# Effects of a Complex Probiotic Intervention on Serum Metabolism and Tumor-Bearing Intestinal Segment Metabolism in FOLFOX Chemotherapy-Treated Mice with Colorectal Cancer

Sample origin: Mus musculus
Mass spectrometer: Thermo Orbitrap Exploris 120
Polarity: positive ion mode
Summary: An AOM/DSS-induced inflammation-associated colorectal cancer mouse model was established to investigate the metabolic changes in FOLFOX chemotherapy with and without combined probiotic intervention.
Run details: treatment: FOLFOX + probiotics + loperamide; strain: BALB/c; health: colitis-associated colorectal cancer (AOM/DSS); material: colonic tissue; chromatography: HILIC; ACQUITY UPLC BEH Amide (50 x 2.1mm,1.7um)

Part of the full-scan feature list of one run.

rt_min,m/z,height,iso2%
4.15,315.080,1.9e6,-
4.15,563.230,9.0e5,-
4.15,584.159,8.2e5,-
4.15,546.203,7.6e5,-
4.15,274.990,5.0e5,-
4.15,293.098,4.6e5,-
4.15,475.263,3.3e5,-
4.15,375.199,2.8e5,-
4.15,184.958,2.2e5,-
4.15,345.213,2.1e5,-
4.15,238.135,2.0e5,-
4.15,201.123,1.9e5,-
4.15,124.024,1.9e5,-
4.16,313.064,2.0e6,-
4.16,291.082,9.1e5,-
4.16,329.038,8.4e5,-
4.16,489.115,3.9e5,-
4.16,331.044,2.6e5,-
4.16,364.065,1.8e5,-
4.17,374.215,1.0e6,-
4.17,290.964,2.8e5,-
4.17,342.166,2.4e5,-
4.17,216.134,1.7e5,-
4.18,322.070,2.7e6,-
4.18,247.094,2.6e6,-
4.18,261.156,1.9e6,-
4.18,174.135,1.6e6,-
4.18,361.079,9.6e5,-
4.18,345.071,8.8e5,-
4.18,339.097,8.7e5,-
4.18,204.087,6.7e5,-
4.18,404.226,3.7e5,-
4.18,156.149,3.4e5,-
4.18,377.053,2.7e5,-
4.18,84.081,2.4e5,-
4.18,363.082,2.3e5,-
4.20,343.234,5.0e5,-
4.20,357.225,3.3e5,-
4.20,476.247,2.7e5,-
4.20,346.028,2.4e5,-
4.20,186.076,2.1e5,-
4.21,114.066,2.6e6,-
4.21,89.107,9.3e5,-
4.21,356.076,5.9e5,-
4.21,181.028,4.6e5,-
4.21,378.058,2.1e5,-
4.21,450.158,1.8e5,-
4.22,324.046,8.0e5,-
4.22,349.054,6.5e5,-
4.22,159.168,5.4e5,-
4.22,371.036,3.2e5,-
4.22,390.210,2.5e5,-
4.22,134.966,2.2e5,-
4.22,107.967,2.2e5,-
4.22,428.176,1.7e5,-
4.23,275.171,2.5e6,-
4.23,343.209,9.0e5,-
4.23,165.051,8.9e5,-
4.23,308.102,7.5e5,-
4.23,259.092,6.5e5,-
4.23,146.165,5.9e5,-
4.23,407.229,5.4e5,-
4.23,375.199,4.9e5,-
4.23,302.064,4.1e5,-
4.23,531.293,3.8e5,-
4.23,258.145,2.2e5,-
4.23,627.175,2.2e5,-
4.23,340.020,2.1e5,-
4.24,284.053,9.6e5,-
4.24,361.183,2.8e5,-
4.26,263.087,7.4e5,-
4.26,285.069,1.8e5,-
4.27,188.176,1.4e6,-
4.27,72.081,1.2e6,-
4.27,299.085,9.4e5,-
4.27,140.093,5.9e5,-
4.27,484.117,5.6e5,-
4.27,140.002,5.6e5,-
4.27,397.256,4.9e5,-
4.27,374.156,4.2e5,-
4.27,245.077,4.2e5,-
4.27,653.112,4.1e5,-
4.27,503.258,2.9e5,-
4.27,315.059,2.8e5,-
4.27,191.139,2.7e5,-
4.27,346.208,2.3e5,-
4.27,227.150,2.2e5,-
4.28,290.146,2.7e6,3
4.28,110.071,7.6e5,-
4.28,262.140,4.0e5,-
4.28,249.072,3.1e5,-
4.28,136.589,2.2e5,-
4.28,471.268,1.7e5,-
4.29,428.037,1.8e6,-
4.29,450.019,5.0e5,-
4.29,246.181,2.0e5,-
4.30,276.155,2.1e6,-
4.31,324.059,7.0e5,-
4.31,200.953,5.6e5,-
4.31,346.041,3.2e5,-
4.31,216.927,2.2e5,-
4.31,480.280,1.7e5,-
4.33,223.075,2.7e5,-
4.33,346.183,1.8e5,-
4.34,574.809,7.3e5,-
4.34,219.005,3.9e5,-
4.34,313.030,3.8e5,-
4.34,530.773,2.4e5,-
4.34,273.037,2.2e5,-
4.34,382.214,2.1e5,-
4.34,332.193,1.7e5,-
4.35,539.290,2.9e5,-
4.36,291.130,2.5e6,-
4.36,364.065,5.2e5,-
4.36,388.219,2.7e5,-
4.36,313.112,2.0e5,-
4.36,362.204,2.0e5,-
4.36,386.047,1.8e5,-
4.37,329.193,1.6e6,-
4.37,261.156,1.4e6,-
4.37,122.081,1.1e6,-
4.37,223.082,7.0e5,-
4.37,336.048,2.1e5,-
4.37,612.128,1.8e5,-
4.39,262.176,1.4e6,-
4.39,433.204,2.7e5,-
4.39,376.194,2.0e5,-
4.40,449.078,7.1e5,8
4.40,315.203,2.1e5,-
4.41,427.095,2.8e6,8
4.41,399.145,6.4e5,-
4.41,488.258,4.1e5,-
4.41,465.052,2.1e5,-
4.41,390.198,1.9e5,-
4.42,88.076,1.4e6,-
4.42,271.152,1.1e6,-
4.42,305.001,8.0e5,-
4.42,320.975,5.5e5,-
4.42,71.073,2.9e5,-
4.43,283.019,2.4e6,-
4.43,261.037,7.5e5,-
4.43,243.026,6.4e5,-
4.43,278.063,5.4e5,-
4.43,225.016,5.0e5,-
4.43,298.993,4.7e5,-
4.43,521.067,3.5e5,-
4.43,489.231,2.8e5,-
4.43,543.050,2.7e5,-
4.43,127.039,2.1e5,-
4.43,207.005,1.9e5,-
4.43,205.118,1.7e5,-
4.44,142.948,4.3e5,-
4.44,315.080,4.0e5,-
4.44,402.979,3.0e5,-
4.44,170.058,3.0e5,-
4.44,664.172,2.6e5,-
4.44,158.922,2.4e5,-
4.44,208.118,2.4e5,-
4.44,164.930,1.8e5,-
4.46,235.071,1.5e6,-
4.46,266.160,8.4e5,-
4.46,278.881,2.0e5,-
4.47,584.133,3.7e5,-
4.47,314.669,2.8e5,-
4.48,424.038,2.9e5,-
4.49,244.165,1.2e6,-
4.49,402.056,6.0e5,-
4.49,201.964,2.6e5,-
4.49,517.742,2.1e5,-
4.50,185.990,3.4e5,-
4.50,426.246,2.2e5,-
4.50,287.189,1.8e5,-
4.50,543.075,1.7e5,-
4.50,417.733,1.7e5,-
4.52,305.027,1.3e6,-
4.52,293.098,1.2e6,-
4.52,338.076,1.2e6,-
4.52,302.164,1.0e6,-
4.52,220.004,4.5e5,-
4.52,406.146,4.5e5,-
4.52,446.047,3.3e5,-
4.52,327.009,2.7e5,-
4.52,488.258,2.6e5,-
4.52,439.236,2.1e5,-
4.52,538.306,1.7e5,-
4.53,283.045,2.7e6,-
4.53,164.008,1.6e6,-
4.53,424.065,7.2e5,-
4.53,179.982,3.3e5,-
4.53,283.967,3.3e5,-
4.53,422.979,2.3e5,-
4.53,299.970,2.2e5,-
4.53,565.603,1.9e5,-
4.53,304.161,1.7e5,-
4.54,605.310,1.2e6,-
4.54,401.918,2.1e5,-
4.55,556.138,8.1e5,-
4.55,581.326,2.7e5,-
4.55,387.089,1.8e5,-
4.56,350.067,1.1e6,-
4.56,754.179,9.0e5,-
4.56,307.083,8.8e5,-
4.56,669.079,6.2e5,48
4.56,464.081,3.4e5,-
4.56,601.334,3.1e5,-
4.56,479.253,1.9e5,-
4.57,290.100,2.6e6,-
4.57,635.141,1.7e6,13
4.57,509.607,5.2e5,-
4.57,763.907,5.1e5,-
4.57,651.115,4.5e5,-
4.57,433.562,2.6e5,-
4.57,389.105,1.7e5,-
4.57,368.077,1.7e5,-
4.58,695.049,5.4e5,-
4.59,463.922,3.0e5,-
4.61,1079.806,7.0e5,-
4.61,893.460,3.9e5,-
4.61,633.694,3.8e5,-
4.61,703.575,2.0e5,-
4.62,184.059,1.2e6,-
4.62,1045.531,2.9e5,-
4.63,619.339,1.1e6,-
4.63,325.092,4.1e5,-
4.63,742.201,2.6e5,-
4.63,796.226,2.4e5,-
4.64,286.087,1.8e6,-
4.64,125.000,6.2e5,-
4.64,347.074,5.1e5,-
4.64,98.985,3.7e5,-
4.64,487.099,3.7e5,-
4.64,618.354,3.4e5,-
4.64,352.064,3.2e5,-
4.64,394.087,2.7e5,-
4.64,334.054,1.8e5,-
4.64,341.028,1.7e5,-
4.65,185.071,1.9e6,-
4.65,222.029,1.3e6,-
4.65,342.017,9.4e5,-
4.65,86.096,5.5e5,-
4.65,304.032,4.7e5,-
4.65,204.147,4.3e5,-
4.65,366.053,3.4e5,-
4.65,363.999,3.1e5,-
4.65,389.120,2.9e5,-
4.65,304.098,2.5e5,-
4.65,337.143,1.8e5,-
4.65,440.243,1.8e5,-
4.66,560.286,5.8e5,-
4.66,341.989,3.0e5,-
4.66,499.973,2.6e5,-
4.66,158.128,2.4e5,-
4.67,340.028,1.0e6,-
4.67,326.014,6.0e5,-
4.67,951.214,5.5e5,-
4.67,345.078,4.4e5,-
4.67,582.806,4.2e5,-
4.67,951.463,3.8e5,-
4.67,765.255,2.8e5,-
4.67,443.965,2.6e5,-
4.67,393.235,1.9e5,-
4.67,243.074,1.9e5,-
4.67,655.793,1.9e5,-
4.67,570.268,1.8e5,-
4.68,763.020,8.1e5,-
4.68,655.936,5.4e5,-
4.68,656.079,5.0e5,-
4.68,357.934,2.4e5,-
4.68,656.223,2.4e5,-
4.68,486.254,2.3e5,-
4.68,414.884,2.2e5,-
4.68,573.944,2.0e5,-
4.68,521.969,2.0e5,-
4.69,551.302,6.4e5,-
4.71,375.224,1.2e6,-
4.71,474.755,2.1e5,-
4.72,437.261,1.5e6,-
4.72,442.747,5.2e5,-
4.72,425.207,3.7e5,-
4.72,372.556,3.5e5,-
4.72,587.618,2.9e5,-
4.72,770.591,2.0e5,-
4.73,478.769,1.5e6,-
4.73,323.698,8.6e5,-
4.73,380.858,2.3e5,-
4.74,275.934,1.8e5,-
4.75,484.277,2.8e6,4
4.75,235.092,1.1e6,-
4.75,316.690,7.7e5,-
4.75,278.881,3.5e5,-
4.75,218.984,2.1e5,-
4.76,451.240,4.3e5,-
4.77,300.682,7.0e5,-
4.77,692.044,2.7e5,-
4.77,590.825,1.9e5,-
4.78,480.778,3.0e5,-
4.80,503.963,1.8e5,-
4.81,328.695,1.7e6,-
4.81,197.101,4.8e5,-
4.81,346.009,2.6e5,-
4.81,295.078,2.1e5,-
4.82,103.123,3.2e5,-
4.83,116.070,2.2e6,-
4.83,546.806,3.2e5,-
4.83,364.873,2.8e5,-
4.85,119.118,2.4e5,-
4.86,189.134,2.2e6,6
4.86,158.092,2.0e6,-
4.86,176.116,1.1e6,-
4.86,169.094,3.7e5,-
4.86,561.285,3.6e5,-
4.86,205.154,2.6e5,-
4.86,157.108,2.0e5,-
4.87,133.097,1.8e6,-
4.87,130.086,1.6e6,-
4.87,301.152,1.1e6,-
4.87,364.203,9.0e5,-
4.87,84.081,5.8e5,-
4.87,305.186,2.5e5,-
4.87,347.142,2.2e5,-
4.87,704.841,1.8e5,-
4.88,325.160,9.1e5,-
4.88,387.031,1.7e5,-
4.90,115.086,3.6e5,-
4.90,139.050,2.3e5,-
4.91,185.115,3.7e5,-
4.91,272.171,1.8e5,-
4.92,514.292,4.1e5,-
4.92,175.131,2.3e5,-
4.92,422.234,1.7e5,-
4.94,491.763,2.9e5,-
4.94,916.388,1.9e5,-
4.95,110.071,5.6e5,-
4.95,216.632,2.1e5,-
4.95,385.716,2.0e5,-
4.95,276.169,1.9e5,-
4.95,652.835,1.7e5,-
4.96,161.128,1.9e6,-
4.96,128.070,4.3e5,-
4.96,260.148,3.6e5,-
4.96,427.254,3.3e5,-
4.96,230.635,2.6e5,-
4.96,144.102,2.2e5,-
4.98,484.754,1.8e5,-
4.99,273.653,1.6e6,-
4.99,416.242,2.6e5,-
4.99,233.642,2.4e5,-
5.01,226.180,3.5e5,-
5.02,244.190,2.1e5,-
5.02,99.055,1.9e5,-
5.03,175.143,1.6e6,-
5.06,151.061,3.6e5,-
5.06,179.128,3.4e5,-
5.06,323.205,3.4e5,-
5.06,208.155,3.1e5,-
5.06,298.187,2.2e5,-
5.07,122.081,1.0e6,-
5.07,175.111,2.7e5,-
5.08,243.157,5.6e5,-
5.08,152.070,5.0e5,-
5.08,106.086,3.3e5,-
5.08,186.123,1.9e5,-
5.08,222.001,1.8e5,-
5.09,74.060,4.1e5,-
5.09,294.682,2.7e5,-
5.09,316.198,2.3e5,-
5.11,185.128,2.8e5,-
5.11,259.176,2.0e5,-
5.13,251.166,4.2e5,-
5.13,288.253,3.0e5,-
5.13,149.023,1.9e5,-
5.14,262.907,3.7e5,-
5.14,308.188,2.9e5,-
5.14,279.677,2.2e5,-
5.15,104.070,5.4e5,-
5.15,316.865,2.5e5,-
5.15,212.164,1.8e5,-
5.16,114.066,2.7e6,-
5.16,228.196,5.3e5,-
5.16,300.891,2.8e5,-
5.16,126.055,2.4e5,-
5.16,123.055,2.0e5,-
5.16,290.269,1.8e5,-
5.18,179.118,3.9e5,-
5.18,125.107,2.8e5,-
5.20,616.177,2.3e5,-
5.22,158.922,4.5e5,-
5.22,164.930,3.4e5,-
5.22,219.174,2.1e5,-
5.23,165.138,2.4e5,-
5.24,142.948,7.0e5,-
5.24,120.081,4.4e5,-
5.24,191.154,1.8e5,-
5.26,144.982,1.2e6,-
5.26,220.925,4.0e5,-
5.26,151.123,1.9e5,-
5.27,180.904,2.9e5,-
5.27,137.107,2.7e5,-
5.27,236.899,2.2e5,-
5.28,177.138,2.3e5,-
5.31,159.168,3.2e5,-
5.32,89.107,6.2e5,-
5.32,146.165,4.5e5,-
5.33,72.081,9.3e5,-
5.41,83.060,2.4e6,-
5.44,130.159,9.7e5,-
5.47,260.212,1.9e5,-
5.47,338.884,1.8e5,-
5.47,144.927,1.7e5,-
5.48,83.060,2.5e6,-
5.48,322.910,1.8e5,-
5.59,74.096,1.5e6,-
5.63,83.060,1.8e6,-
